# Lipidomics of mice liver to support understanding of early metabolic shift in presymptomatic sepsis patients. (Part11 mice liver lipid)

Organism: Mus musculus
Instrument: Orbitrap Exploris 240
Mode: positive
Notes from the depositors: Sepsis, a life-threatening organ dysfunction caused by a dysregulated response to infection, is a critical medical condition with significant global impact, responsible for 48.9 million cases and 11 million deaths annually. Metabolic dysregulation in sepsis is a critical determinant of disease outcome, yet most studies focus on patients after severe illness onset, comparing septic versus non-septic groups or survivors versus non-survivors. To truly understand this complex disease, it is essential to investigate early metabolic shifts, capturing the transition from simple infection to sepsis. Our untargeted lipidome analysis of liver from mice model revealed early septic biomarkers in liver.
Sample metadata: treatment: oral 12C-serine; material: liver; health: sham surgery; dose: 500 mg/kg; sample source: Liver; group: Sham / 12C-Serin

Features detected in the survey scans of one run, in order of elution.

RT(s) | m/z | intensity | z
805 | 725.688 | 1.6e5 | -
805 | 645.601 | 1.5e5 | -
805 | 214.918 | 1.4e5 | -
805 | 1043.575 | 3.6e5 | -
805 | 1020.157 | 3.3e5 | -
805 | 863.143 | 2.9e5 | -
805 | 862.975 | 2.8e5 | -
805 | 1020.760 | 2.8e5 | -
805 | 1032.367 | 2.7e5 | -
805 | 1032.166 | 2.6e5 | -
805 | 1285.450 | 2.6e5 | -
805 | 666.578 | 2.4e5 | -
805 | 872.819 | 2.4e5 | -
805 | 1055.583 | 2.1e5 | -
805 | 1031.766 | 2.0e5 | -
805 | 649.517 | 1.9e5 | -
805 | 1032.568 | 1.6e5 | -
806 | 1043.774 | 3.5e5 | -
806 | 1055.784 | 2.9e5 | -
806 | 1055.183 | 2.9e5 | -
806 | 1031.966 | 2.8e5 | -
806 | 742.413 | 2.6e5 | -
806 | 1044.176 | 2.3e5 | -
806 | 1043.375 | 2.2e5 | -
806 | 1299.960 | 2.2e5 | -
806 | 1285.697 | 2.0e5 | -
806 | 759.143 | 2.0e5 | -
806 | 1299.710 | 1.5e5 | 2
806 | 892.331 | 1.4e5 | -
807 | 1066.791 | 3.1e5 | -
807 | 758.854 | 3.0e5 | -
807 | 1067.192 | 2.9e5 | -
807 | 866.665 | 2.8e5 | 1
807 | 1055.383 | 2.8e5 | -
807 | 1066.992 | 2.7e5 | -
807 | 1078.400 | 2.7e5 | -
807 | 891.997 | 2.1e5 | -
807 | 882.158 | 2.0e5 | 3
807 | 882.323 | 2.0e5 | 3
807 | 1314.722 | 1.9e5 | -
807 | 795.095 | 1.8e5 | -
807 | 750.706 | 1.8e5 | -
807 | 1314.472 | 1.6e5 | 2
807 | 951.108 | 1.5e5 | -
807 | 1184.376 | 1.5e5 | -
807 | 892.164 | 3.0e5 | -
807 | 758.712 | 2.5e5 | -
807 | 1054.983 | 2.4e5 | 1
807 | 1328.980 | 2.3e5 | -
807 | 901.839 | 2.1e5 | -
807 | 901.668 | 1.9e5 | 3
807 | 1343.995 | 1.9e5 | -
807 | 767.432 | 1.8e5 | -
807 | 758.999 | 1.8e5 | -
807 | 1358.001 | 1.7e5 | -
807 | 872.481 | 1.5e5 | 2
807 | 1300.712 | 1.3e5 | -
807 | 1328.729 | 1.3e5 | 2
807 | 1066.591 | 1.3e5 | -
807 | 1343.240 | 1.2e5 | 1
808 | 1078.600 | 3.4e5 | -
808 | 774.635 | 3.1e5 | 1
808 | 1090.208 | 2.7e5 | -
808 | 1102.219 | 2.6e5 | -
808 | 775.436 | 2.4e5 | -
808 | 921.018 | 2.3e5 | 3
808 | 828.649 | 2.3e5 | -
808 | 820.498 | 1.6e5 | -
808 | 1372.762 | 1.5e5 | -
808 | 1089.807 | 1.3e5 | -
808 | 1387.774 | 1.1e5 | -
809 | 628.565 | 3.5e5 | -
809 | 1090.409 | 3.1e5 | -
809 | 1078.800 | 3.0e5 | -
809 | 930.860 | 2.7e5 | -
809 | 1101.817 | 2.5e5 | -
809 | 1101.616 | 2.5e5 | -
809 | 1090.610 | 2.3e5 | -
809 | 580.567 | 2.3e5 | -
809 | 783.873 | 2.3e5 | -
809 | 1102.017 | 2.2e5 | -
809 | 602.548 | 2.1e5 | -
809 | 911.512 | 1.9e5 | 3
809 | 1101.415 | 1.9e5 | -
809 | 1387.273 | 1.7e5 | -
809 | 930.691 | 1.6e5 | 3
809 | 1357.752 | 1.4e5 | 2
809 | 920.853 | 1.3e5 | 3
809 | 606.582 | 3.8e5 | 1
809 | 1113.425 | 3.3e5 | -
809 | 1090.008 | 2.7e5 | -
809 | 1113.625 | 2.6e5 | -
809 | 1113.826 | 2.6e5 | -
809 | 940.367 | 2.3e5 | -
809 | 800.313 | 2.3e5 | -
809 | 792.165 | 2.2e5 | -
809 | 1113.225 | 1.9e5 | -
809 | 800.456 | 1.9e5 | -
809 | 1113.024 | 1.8e5 | -
809 | 808.749 | 1.8e5 | -
